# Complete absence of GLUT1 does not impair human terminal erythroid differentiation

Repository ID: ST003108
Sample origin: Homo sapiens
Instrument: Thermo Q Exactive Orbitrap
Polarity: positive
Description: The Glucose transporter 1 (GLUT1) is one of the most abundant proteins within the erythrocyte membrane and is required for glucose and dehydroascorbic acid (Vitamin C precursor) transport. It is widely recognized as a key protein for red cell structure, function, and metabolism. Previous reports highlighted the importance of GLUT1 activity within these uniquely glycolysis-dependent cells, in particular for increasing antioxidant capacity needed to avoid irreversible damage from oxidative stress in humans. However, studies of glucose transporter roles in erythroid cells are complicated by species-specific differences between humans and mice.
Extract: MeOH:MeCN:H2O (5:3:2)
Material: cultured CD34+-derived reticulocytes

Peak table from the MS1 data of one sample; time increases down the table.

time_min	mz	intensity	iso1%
2.06	706.5371	5.6e4	45
2.06	305.1718	5.5e4	-
2.06	770.6030	5.5e4	-
2.06	73.0656	5.2e4	-
2.06	468.3442	4.8e4	-
2.06	812.6696	4.6e4	-
2.06	724.5236	4.2e4	-
2.06	297.1694	3.8e4	-
2.06	744.5884	3.7e4	-
2.06	716.5210	3.7e4	-
2.06	349.1980	3.2e4	-
2.06	769.5914	2.7e4	-
2.06	680.4492	2.6e4	-
2.06	281.2104	2.6e4	-
2.06	818.5946	2.6e4	-
2.06	99.5127	2.3e4	-
2.06	772.6179	2.2e4	-
2.06	714.5051	2.2e4	-
2.06	801.6759	2.0e4	-
2.06	321.2041	1.9e4	-
2.06	800.5790	1.8e4	-
2.06	289.1771	1.5e4	-
2.06	677.5517	1.3e4	-
2.06	135.1168	1.1e4	-
2.07	315.1561	1.6e5	-
2.07	257.1144	1.5e5	-
2.07	413.0723	1.2e5	-
2.07	415.2109	1.1e5	-
2.07	331.3103	9.5e4	-
2.07	437.1930	9.1e4	-
2.07	823.6565	8.2e4	69
2.07	151.1117	6.9e4	-
2.07	423.3223	4.9e4	-
2.07	297.2421	3.6e4	-
2.07	436.1483	2.4e4	-
2.07	165.0910	2.3e4	-
2.07	227.2003	1.8e4	-
2.07	383.3305	1.2e4	-
2.08	327.3365	3.3e4	-
2.08	117.0661	3.0e4	-
2.08	379.3680	2.6e4	-
2.08	84.0563	1.7e4	-
2.09	304.2995	1.8e5	23
2.09	358.3674	1.1e5	-
2.09	172.1694	6.5e4	-
2.09	321.1669	6.5e4	-
2.09	440.4093	4.2e4	-
2.09	381.3290	2.8e4	-
2.09	165.1638	1.2e4	-
2.09	309.3260	2.7e5	25
2.09	251.1639	1.8e5	-
2.09	221.1516	1.6e4	-
2.10	335.2188	9.7e4	20
2.10	413.2867	8.5e4	-
2.10	279.1928	6.9e4	-
2.10	491.2974	6.1e4	-
2.10	201.1847	2.1e4	-
2.10	374.3626	1.9e4	-
2.11	249.1483	8.8e4	-
2.11	326.3414	5.6e4	28
2.11	256.2268	4.8e4	-
2.11	267.1951	3.9e4	-
2.11	278.2087	3.1e4	-
2.11	329.1493	2.8e4	-
2.11	383.2582	2.7e4	-
2.11	153.1273	2.1e4	-
2.11	754.5345	1.4e5	41
2.11	835.6648	1.4e5	50
2.11	546.3524	1.3e5	32
2.11	768.5513	1.2e5	51
2.11	858.5811	1.0e5	58
2.11	167.0702	9.6e4	-
2.11	794.5654	8.9e4	62
2.11	796.5817	7.9e4	55
2.11	121.0650	7.7e4	-
2.11	118.0654	7.3e4	-
2.11	504.3419	6.6e4	-
2.11	728.5189	6.2e4	45
2.11	764.5212	6.1e4	54
2.11	296.2218	6.1e4	-
2.11	778.5724	5.9e4	61
2.11	742.5364	5.3e4	50
2.11	753.5578	5.1e4	64
2.11	403.2452	5.0e4	-
2.11	792.5510	4.9e4	-
2.11	212.2007	4.9e4	-
2.11	814.5706	4.7e4	58
2.11	753.5878	4.6e4	-
2.11	354.3181	4.0e4	-
2.11	300.2893	4.0e4	-
2.11	798.5339	4.0e4	52
2.11	450.3548	4.0e4	-
2.11	782.0603	3.8e4	-
2.11	741.5249	3.3e4	-
2.11	842.6026	3.2e4	-
2.11	532.3734	3.1e4	-
2.11	381.2427	2.7e4	-
2.11	592.3963	2.6e4	-
2.11	183.1743	2.6e4	-
2.11	840.5742	2.5e4	-
2.11	327.2709	2.5e4	-
2.11	738.5054	2.1e4	-
2.11	417.1678	2.1e4	-
2.11	788.5185	2.0e4	-
2.11	838.5565	1.9e4	-
2.11	510.3914	1.8e4	-
2.11	856.5698	1.8e4	-
2.11	459.3287	1.6e4	-
2.11	269.2108	1.3e4	-
2.11	311.2205	1.2e4	-
2.12	239.1276	2.6e5	-
2.12	601.3470	1.7e5	36
2.12	723.5404	1.6e5	39
2.12	816.5865	1.6e5	54
2.12	454.3884	1.5e5	26
2.12	830.5664	1.4e5	52
2.12	270.3152	1.1e5	18
2.12	360.3620	9.4e4	29
2.12	792.5868	7.9e4	49
2.12	778.5342	7.2e4	43
2.12	790.5699	6.4e4	35
2.12	697.5242	6.1e4	-
2.12	766.5712	6.0e4	66
2.12	363.2637	5.8e4	-
2.12	340.2474	5.7e4	-
2.12	430.3897	5.6e4	-
2.12	790.5341	5.5e4	62
2.12	793.5556	5.3e4	-
2.12	820.6177	5.2e4	52
2.12	772.5224	4.9e4	-
2.12	833.6463	4.6e4	-
2.12	796.6170	4.6e4	52
2.12	828.5516	4.6e4	52
2.12	292.1903	4.4e4	-
2.12	818.5633	4.1e4	-
2.12	369.3837	4.1e4	-
2.12	748.5262	3.7e4	37
2.12	819.5661	3.5e4	-
2.12	783.0668	3.4e4	-
2.12	367.2635	3.2e4	-
2.12	374.1409	2.9e4	-
2.12	774.5354	2.7e4	-
2.12	822.5623	2.5e4	-
2.12	802.5684	2.5e4	-
2.12	341.2505	2.5e4	-
2.12	796.5188	2.4e4	-
2.12	415.3026	2.4e4	-
2.12	251.2003	2.4e4	-
2.12	776.5532	2.2e4	-
2.12	786.5035	2.0e4	-
2.12	812.5438	1.9e4	-
2.12	371.2767	1.9e4	-
2.12	800.5449	1.8e4	-
2.12	415.1673	1.7e4	-
2.12	339.1329	1.5e4	-
2.12	333.2031	1.5e4	-
2.13	221.1171	2.7e5	-
2.13	299.0615	2.2e5	-
2.13	282.0500	1.9e5	-
2.13	283.0476	1.5e5	-
2.13	207.0321	1.2e5	-
2.13	248.0587	1.1e5	-
2.13	323.0767	9.3e4	-
2.13	147.0440	9.2e4	-
2.13	165.0546	5.7e4	-
2.13	264.0899	5.5e4	-
2.13	140.0681	5.4e4	-
2.13	312.2164	5.0e4	-
2.13	315.0927	4.0e4	-
2.13	300.0603	3.9e4	-
2.13	241.1408	2.5e4	-
2.13	225.0427	2.2e4	-
2.13	361.2343	1.8e4	-
2.13	330.2635	1.6e4	-
2.13	389.3522	1.4e4	-
2.13	480.3445	1.0e4	-
2.13	132.0768	1.0e4	-
2.14	337.0745	2.1e5	-
2.14	293.1744	1.4e5	-
2.14	337.2344	1.1e5	-
2.14	307.1876	7.0e4	-
2.14	337.1040	5.7e4	-
2.14	135.1168	4.5e4	-
2.14	332.2790	4.4e4	-
2.14	302.2323	3.4e4	-
2.14	285.2053	3.1e4	-
2.14	427.1941	3.1e4	-
2.14	213.1847	2.1e4	-
2.14	369.2607	1.5e4	-
2.14	197.1899	1.3e4	-
2.14	381.2607	1.6e5	19
2.14	420.3314	1.4e5	-
2.14	376.3053	1.4e5	-
2.14	425.2868	1.0e5	-
2.14	191.1793	1.0e5	-
2.14	464.3577	8.5e4	-
2.14	469.3133	7.4e4	-
2.14	404.3366	6.8e4	-
2.14	360.3104	5.1e4	-
2.14	252.1198	4.7e4	-
